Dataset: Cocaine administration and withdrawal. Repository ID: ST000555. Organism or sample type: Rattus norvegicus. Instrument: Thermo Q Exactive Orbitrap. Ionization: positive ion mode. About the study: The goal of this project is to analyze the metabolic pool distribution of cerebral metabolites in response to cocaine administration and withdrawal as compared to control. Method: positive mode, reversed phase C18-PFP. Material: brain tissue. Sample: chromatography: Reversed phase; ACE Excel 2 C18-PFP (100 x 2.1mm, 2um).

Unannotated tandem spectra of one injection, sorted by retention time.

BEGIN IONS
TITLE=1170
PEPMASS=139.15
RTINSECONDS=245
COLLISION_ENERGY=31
69.09 100
121.13 40
83.16 12
95.11 7
139.14 5
97.10 5
107.12 4
111.18 2
93.06 2
70.17 2
END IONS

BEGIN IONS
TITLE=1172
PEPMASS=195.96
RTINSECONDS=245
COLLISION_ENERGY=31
134.15 100
135.13 49
163.90 19
136.14 6
END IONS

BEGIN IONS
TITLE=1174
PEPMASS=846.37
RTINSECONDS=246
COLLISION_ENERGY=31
538.11 100
830.33 61
636.93 56
827.43 54
723.02 47
790.48 43
834.53 42
829.26 41
832.90 37
776.67 36
763.99 36
833.55 34
815.77 33
828.24 33
693.21 32
731.83 30
835.70 30
539.04 28
END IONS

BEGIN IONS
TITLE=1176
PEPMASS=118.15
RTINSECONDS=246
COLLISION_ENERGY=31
72.12 100
END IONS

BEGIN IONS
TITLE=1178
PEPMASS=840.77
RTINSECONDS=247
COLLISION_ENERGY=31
637.05 100
538.02 96
707.18 40
628.09 22
579.17 16
828.57 16
693.46 15
829.24 13
723.44 12
753.42 12
624.35 10
694.10 10
708.19 9
690.30 7
739.36 6
562.22 5
815.29 5
689.16 5
END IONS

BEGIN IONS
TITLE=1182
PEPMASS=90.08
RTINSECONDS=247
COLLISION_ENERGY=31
72.10 100
61.89 75
60.89 10
58.16 5
57.19 3
73.15 3
END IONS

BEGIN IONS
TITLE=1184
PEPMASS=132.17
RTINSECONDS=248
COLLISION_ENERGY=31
86.11 100
END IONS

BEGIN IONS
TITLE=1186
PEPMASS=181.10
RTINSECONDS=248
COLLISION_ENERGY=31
134.12 100
133.18 62
135.12 22
148.98 18
163.10 5
162.04 4
132.18 3
161.13 3
END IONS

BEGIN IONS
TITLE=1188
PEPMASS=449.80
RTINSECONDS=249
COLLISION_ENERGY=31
438.23 100
439.11 4
404.34 3
END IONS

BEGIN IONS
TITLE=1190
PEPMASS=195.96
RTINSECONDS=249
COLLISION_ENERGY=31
163.90 100
134.12 7
178.04 5
177.09 4
135.19 4
END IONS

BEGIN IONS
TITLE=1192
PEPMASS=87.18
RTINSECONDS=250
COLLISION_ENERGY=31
69.10 100
55.18 2
END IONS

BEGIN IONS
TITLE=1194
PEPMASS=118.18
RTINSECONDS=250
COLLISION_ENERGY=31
72.12 100
END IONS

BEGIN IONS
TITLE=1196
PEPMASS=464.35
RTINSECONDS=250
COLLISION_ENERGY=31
452.94 100
END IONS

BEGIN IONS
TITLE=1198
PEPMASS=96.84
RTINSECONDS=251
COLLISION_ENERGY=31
79.09 100
69.15 75
55.23 37
67.22 6
68.19 4
97.08 4
END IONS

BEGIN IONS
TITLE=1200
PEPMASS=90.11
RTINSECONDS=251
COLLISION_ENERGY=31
72.05 100
62.12 47
61.37 44
60.16 3
73.06 3
END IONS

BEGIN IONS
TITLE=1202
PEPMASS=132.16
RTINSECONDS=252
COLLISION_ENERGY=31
86.21 100
END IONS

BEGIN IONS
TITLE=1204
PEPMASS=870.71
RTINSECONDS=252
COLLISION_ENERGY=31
766.89 100
791.71 23
582.39 20
740.29 18
842.34 15
836.97 13
761.97 11
855.69 11
856.75 10
818.26 10
631.98 10
523.40 10
767.85 9
840.35 8
852.11 8
566.17 7
858.96 7
741.37 7
END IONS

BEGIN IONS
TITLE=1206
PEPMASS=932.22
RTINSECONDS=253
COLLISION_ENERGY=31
864.55 100
738.50 57
858.62 51
636.90 33
707.21 21
538.03 21
637.61 11
865.46 11
794.86 10
759.43 6
863.95 5
693.52 4
795.53 4
689.31 4
859.56 4
708.23 3
579.16 3
660.55 2
END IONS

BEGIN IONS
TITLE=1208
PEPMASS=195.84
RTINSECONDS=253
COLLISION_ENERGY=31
163.87 100
178.07 6
177.06 6
135.14 3
151.09 3
134.14 3
167.16 2
178.99 2
END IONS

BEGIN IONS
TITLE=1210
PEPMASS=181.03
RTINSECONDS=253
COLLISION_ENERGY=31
134.14 100
133.18 66
148.96 45
135.19 19
163.10 9
162.05 6
132.29 4
160.95 2
END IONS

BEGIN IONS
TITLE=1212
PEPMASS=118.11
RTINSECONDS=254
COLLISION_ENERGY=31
72.08 100
END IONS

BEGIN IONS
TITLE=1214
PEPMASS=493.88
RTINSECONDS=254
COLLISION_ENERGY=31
482.31 100
476.37 3
475.30 3
305.90 3
221.02 3
273.44 3
335.17 2
483.55 2
364.48 2
END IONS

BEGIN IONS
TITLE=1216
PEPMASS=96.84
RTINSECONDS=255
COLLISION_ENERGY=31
79.08 100
69.16 89
55.10 74
97.07 7
67.12 5
70.30 3
68.07 3
END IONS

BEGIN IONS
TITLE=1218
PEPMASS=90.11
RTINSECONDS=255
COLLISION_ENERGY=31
72.02 100
61.79 75
60.80 13
73.14 6
90.23 3
57.19 3
58.19 2
END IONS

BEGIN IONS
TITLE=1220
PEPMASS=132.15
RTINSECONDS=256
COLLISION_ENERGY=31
86.21 100
END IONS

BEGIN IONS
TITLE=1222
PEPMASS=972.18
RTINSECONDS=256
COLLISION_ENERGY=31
927.32 100
928.12 67
890.15 32
890.94 16
956.07 15
960.80 14
934.52 13
921.17 11
921.80 10
870.91 10
889.27 9
935.83 9
883.50 7
944.52 7
929.29 7
948.48 7
937.49 6
501.12 6
END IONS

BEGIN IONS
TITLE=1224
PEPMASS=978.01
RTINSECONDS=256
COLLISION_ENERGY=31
932.34 100
958.73 77
949.82 67
966.23 60
964.38 58
934.44 56
967.98 54
946.69 41
962.16 41
959.78 36
886.60 32
944.36 32
905.58 32
896.66 29
943.35 28
830.67 28
863.05 28
951.64 27
END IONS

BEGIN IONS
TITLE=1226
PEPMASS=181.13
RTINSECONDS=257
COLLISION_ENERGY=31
135.15 100
163.11 75
134.16 60
133.16 38
149.04 33
145.13 17
107.11 16
95.11 14
139.19 11
121.25 9
123.13 7
162.22 4
153.11 4
125.17 4
136.12 4
164.14 3
137.19 3
119.17 3
END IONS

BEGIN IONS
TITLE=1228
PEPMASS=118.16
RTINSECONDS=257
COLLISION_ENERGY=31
72.10 100
END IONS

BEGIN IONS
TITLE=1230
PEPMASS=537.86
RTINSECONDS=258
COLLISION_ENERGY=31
526.33 100
335.11 6
502.66 6
273.57 5
251.67 5
349.80 5
320.27 5
517.37 4
229.48 4
291.09 4
221.05 4
300.22 4
243.21 4
305.82 3
295.50 3
317.37 3
364.52 3
379.07 3
END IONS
